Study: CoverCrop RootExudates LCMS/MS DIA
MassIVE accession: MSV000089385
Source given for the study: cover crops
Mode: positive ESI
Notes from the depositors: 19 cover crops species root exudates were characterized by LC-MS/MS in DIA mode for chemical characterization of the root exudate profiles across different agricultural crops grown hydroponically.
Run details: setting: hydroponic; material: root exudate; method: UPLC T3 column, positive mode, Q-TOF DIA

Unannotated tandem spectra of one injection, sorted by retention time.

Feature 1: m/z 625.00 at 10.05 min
#mass	rel_int
371.163	100.0
459.329	95.2
365.146	32.3
503.355	31.7
460.332	21.5
483.368	19.8
619.403	18.3
372.166	18.3
424.146	17.1
227.201	16.9
429.319	16.5
279.094	16.3
201.047	14.1
415.303	12.8
473.343	12.0
406.173	11.6
360.362	10.2
385.293	9.1

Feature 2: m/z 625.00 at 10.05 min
#mass	rel_int
371.163	100.0
459.329	73.9
503.355	53.0
365.146	30.8
483.369	21.6
279.094	18.4
372.166	17.1
460.333	16.9
227.201	15.7
429.318	15.5
201.046	14.8
473.345	14.8
424.145	14.5
504.359	11.2
619.402	11.1
406.173	10.9
98.962	10.6
415.303	10.3

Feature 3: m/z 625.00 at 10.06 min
#mass	rel_int
371.163	100.0
503.355	73.1
459.330	52.7
365.146	31.0
201.047	19.6
473.346	19.2
279.094	19.1
483.369	18.5
504.359	17.2
372.167	16.8
227.201	15.4
429.320	15.3
424.147	15.1
615.315	13.0
551.282	12.2
98.962	11.6
443.239	11.5
385.293	11.2

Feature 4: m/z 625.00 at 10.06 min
#mass	rel_int
371.163	100.0
503.355	89.3
365.146	33.3
459.329	32.4
504.354	26.9
547.382	20.6
473.345	20.4
372.167	19.4
279.094	17.8
201.047	16.5
527.261	16.0
429.318	15.8
424.146	15.0
615.313	14.4
227.200	13.7
551.283	13.3
596.488	13.3
483.369	12.3

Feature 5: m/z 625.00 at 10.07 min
#mass	rel_int
371.163	100.0
503.355	87.9
547.381	37.4
365.146	29.9
527.262	25.2
504.356	24.4
473.345	21.9
459.329	20.5
279.094	18.4
596.489	17.9
201.047	17.8
372.166	16.9
429.319	15.2
615.316	15.1
551.283	15.0
424.146	14.8
385.293	13.3
227.202	13.0

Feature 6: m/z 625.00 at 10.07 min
#mass	rel_int
371.164	100.0
503.357	78.9
547.384	54.6
527.264	32.4
365.147	29.9
84.960	26.9
98.962	24.2
473.346	21.2
596.492	20.1
279.095	19.7
504.357	19.5
372.168	18.3
429.320	18.3
100.076	17.2
346.349	16.9
201.047	16.4
69.994	15.5
517.374	15.2

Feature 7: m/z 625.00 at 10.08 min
#mass	rel_int
371.163	100.0
547.382	75.6
503.355	59.4
527.262	44.1
365.146	30.6
548.384	22.6
473.344	19.7
429.319	19.3
372.167	18.7
201.047	18.5
346.348	18.4
279.094	17.8
591.408	16.9
517.372	16.8
615.315	16.0
596.488	16.0
424.145	14.3
98.962	12.8

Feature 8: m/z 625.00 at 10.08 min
#mass	rel_int
371.163	100.0
547.381	85.8
527.262	48.9
503.355	38.4
365.146	32.8
591.407	31.1
548.385	23.3
346.348	23.2
443.209	21.6
429.318	21.3
473.344	20.5
201.047	19.9
279.093	19.6
517.371	19.3
615.315	19.0
372.166	18.7
98.962	13.3
424.146	13.3

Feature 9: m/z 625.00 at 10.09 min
#mass	rel_int
371.163	100.0
547.382	79.7
527.262	52.1
591.408	47.1
365.147	34.7
548.385	24.3
503.356	23.9
443.207	23.8
429.319	23.7
346.347	22.7
517.372	21.4
279.095	21.1
201.047	19.7
473.345	19.3
615.314	17.6
372.167	17.4
528.265	15.0
561.398	14.6

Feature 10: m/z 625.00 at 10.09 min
#mass	rel_int
371.163	100.0
547.381	70.1
591.408	64.9
527.262	64.1
365.146	33.5
443.210	30.7
346.347	24.9
429.319	24.7
279.094	21.7
517.371	21.2
201.047	19.9
473.346	19.5
548.384	19.3
372.167	18.5
615.315	18.1
592.412	17.6
528.266	17.2
561.397	17.1

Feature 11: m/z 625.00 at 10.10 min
#mass	rel_int
371.163	100.0
527.262	73.4
591.408	72.8
547.382	47.0
365.146	34.0
443.209	33.3
346.347	26.7
429.319	23.8
279.094	22.5
201.047	20.6
561.398	20.5
592.412	20.5
528.265	20.4
517.372	20.1
473.345	18.2
372.167	17.5
615.314	16.0
341.267	14.3

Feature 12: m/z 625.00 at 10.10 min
#mass	rel_int
371.163	100.0
527.262	94.1
591.408	76.7
443.208	36.0
365.146	35.4
547.383	32.1
528.266	26.2
429.319	24.4
346.347	24.2
592.411	24.0
561.398	22.8
473.345	22.5
279.094	22.4
201.047	22.1
372.167	19.7
517.372	19.2
341.268	18.0
615.315	15.6

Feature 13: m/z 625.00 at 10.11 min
#mass	rel_int
527.262	100.0
371.163	97.2
591.408	60.3
443.209	38.6
365.146	34.0
528.265	28.7
473.346	22.9
346.347	22.0
561.398	21.8
429.319	21.4
279.094	20.5
517.371	18.5
201.047	17.9
547.381	17.7
592.411	17.3
341.267	16.9
605.424	16.1
372.166	15.8

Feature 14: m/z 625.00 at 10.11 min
#mass	rel_int
527.262	100.0
371.164	90.7
591.408	39.3
443.208	34.8
365.147	31.0
528.266	26.5
473.346	25.5
279.094	20.9
201.047	20.3
561.397	19.7
429.319	19.3
605.424	17.7
346.347	16.8
517.372	15.7
341.265	14.8
372.167	14.6
615.316	13.3
98.962	12.7

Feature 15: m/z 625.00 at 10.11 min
#mass	rel_int
527.262	100.0
371.163	94.8
443.208	32.5
365.146	29.7
528.265	27.8
591.407	26.9
473.345	25.1
279.094	20.0
605.424	18.8
429.318	18.3
201.046	18.0
561.396	17.9
517.372	17.5
341.266	15.8
372.166	14.8
615.314	14.1
98.962	13.2
346.347	13.2

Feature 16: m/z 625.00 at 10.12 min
#mass	rel_int
527.262	100.0
371.163	95.2
365.146	32.0
443.207	30.4
528.266	25.6
473.344	25.0
279.094	21.1
201.046	20.8
517.370	18.9
429.319	18.6
341.268	18.2
605.423	18.2
561.398	18.0
372.167	15.9
615.313	15.8
591.407	14.2
98.962	13.8
551.284	12.0

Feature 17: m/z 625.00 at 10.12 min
#mass	rel_int
371.163	100.0
527.262	93.5
365.147	33.4
443.208	28.1
528.265	25.5
473.345	24.3
279.094	23.2
517.371	23.2
201.047	21.2
605.424	19.9
429.319	19.3
341.267	18.9
372.167	18.6
561.397	17.6
98.962	15.0
133.088	14.4
615.316	14.4
591.407	10.9

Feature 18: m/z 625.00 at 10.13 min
#mass	rel_int
371.163	100.0
527.262	85.8
365.146	30.0
473.345	24.3
528.266	24.0
517.371	21.4
279.093	21.3
443.208	20.8
201.047	20.2
341.267	18.5
561.396	18.3
605.424	18.0
429.319	17.8
372.166	16.8
615.314	15.1
98.962	12.8
133.086	11.5
84.960	11.2

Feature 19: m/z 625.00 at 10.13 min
#mass	rel_int
371.163	100.0
527.262	78.5
365.146	32.8
473.345	23.7
517.370	22.8
279.094	20.5
528.264	20.3
201.047	19.5
341.266	18.9
561.398	18.4
443.208	17.5
429.318	17.4
605.423	17.2
372.167	17.2
615.314	15.6
98.961	14.0
375.250	12.6
133.086	10.6

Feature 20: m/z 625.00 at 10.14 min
#mass	rel_int
371.163	100.0
527.262	77.8
365.146	32.9
517.370	23.4
473.345	22.6
279.094	22.3
201.047	21.6
528.266	21.6
561.397	21.1
372.167	18.1
605.424	17.9
341.266	17.7
429.319	16.1
98.962	14.8
375.250	14.3
615.314	12.4
84.960	11.2
529.274	9.7

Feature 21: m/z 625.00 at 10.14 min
#mass	rel_int
371.163	100.0
527.262	70.4
365.146	33.2
517.373	22.5
201.047	20.5
528.266	20.2
561.397	19.5
279.093	19.2
473.344	19.0
341.268	17.4
605.424	17.3
372.166	16.9
375.251	16.8
98.962	14.6
429.319	14.2
615.315	11.4
133.088	10.7
84.960	9.7

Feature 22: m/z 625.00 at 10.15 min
#mass	rel_int
371.163	100.0
527.262	67.5
365.146	33.5
517.371	22.3
561.399	21.2
279.094	20.3
473.345	19.7
201.047	19.3
605.423	18.7
528.265	18.1
375.251	17.7
341.268	17.4
372.167	16.4
98.962	15.9
615.313	14.3
429.319	12.3
242.248	11.9
133.088	10.7

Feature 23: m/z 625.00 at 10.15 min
#mass	rel_int
371.163	100.0
527.261	73.2
365.145	34.3
561.397	25.2
279.094	22.8
517.371	22.4
605.424	21.0
473.345	20.5
201.046	20.0
375.250	19.5
372.167	19.1
528.265	18.7
341.266	18.3
242.248	17.2
98.962	15.4
615.315	15.2
419.277	11.3
429.320	11.2

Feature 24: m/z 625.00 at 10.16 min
#mass	rel_int
371.163	100.0
527.262	66.6
365.146	31.8
561.397	22.6
279.094	22.3
375.251	21.9
201.047	21.6
242.248	20.2
605.423	20.2
517.371	20.0
341.266	19.3
528.266	19.1
473.344	18.9
372.167	16.9
615.315	15.2
98.962	14.9
419.277	12.7
133.088	10.4

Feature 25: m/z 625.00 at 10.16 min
#mass	rel_int
371.163	100.0
527.262	61.9
365.145	31.9
561.397	25.7
605.424	24.5
279.094	22.6
201.047	22.4
242.249	21.5
517.370	21.5
375.251	21.1
419.277	19.9
473.345	19.5
341.267	19.3
615.314	18.8
98.962	18.3
372.166	17.7
528.266	16.8
463.301	13.2

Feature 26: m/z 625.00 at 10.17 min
#mass	rel_int
371.163	100.0
527.262	63.0
365.146	34.3
452.410	34.1
419.276	31.2
605.425	27.8
561.398	27.1
615.315	26.4
341.267	25.1
279.094	24.8
201.046	21.8
517.371	21.6
375.250	21.2
473.346	20.7
242.249	19.2
98.962	18.0
372.167	16.5
528.266	16.4

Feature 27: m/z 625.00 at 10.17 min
#mass	rel_int
371.163	100.0
452.410	82.7
527.262	51.7
419.277	43.9
365.146	32.0
615.313	31.6
605.422	28.6
279.093	26.6
561.398	24.0
201.047	23.4
453.412	23.0
517.371	22.0
375.251	21.6
341.266	21.2
98.961	18.8
473.344	17.0
372.166	17.0
463.303	15.6

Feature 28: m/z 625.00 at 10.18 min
#mass	rel_int
452.410	100.0
371.163	62.4
527.261	38.1
419.277	37.5
453.413	28.7
615.314	26.9
365.146	22.3
605.422	19.7
279.094	19.3
201.047	18.7
561.396	17.6
517.372	16.2
341.267	15.6
98.962	14.7
463.302	13.0
375.251	12.7
507.329	12.1
515.262	11.2

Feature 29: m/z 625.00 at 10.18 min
#mass	rel_int
452.410	100.0
371.163	50.1
419.277	36.4
527.261	34.9
453.413	28.1
615.314	24.3
605.424	15.2
201.047	14.8
279.093	14.7
365.146	14.7
561.397	12.9
98.962	12.2
128.071	11.7
463.303	11.5
517.370	11.3
507.329	10.3
515.262	10.3
341.268	9.9

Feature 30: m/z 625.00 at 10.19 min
#mass	rel_int
452.410	100.0
371.164	44.7
527.262	43.8
419.277	41.7
615.314	27.3
453.413	27.1
605.422	15.2
279.094	15.1
561.398	13.1
463.303	13.0
201.047	12.8
365.146	12.6
528.266	12.5
517.369	11.8
98.962	11.6
507.328	11.2
128.071	10.8
420.281	9.9
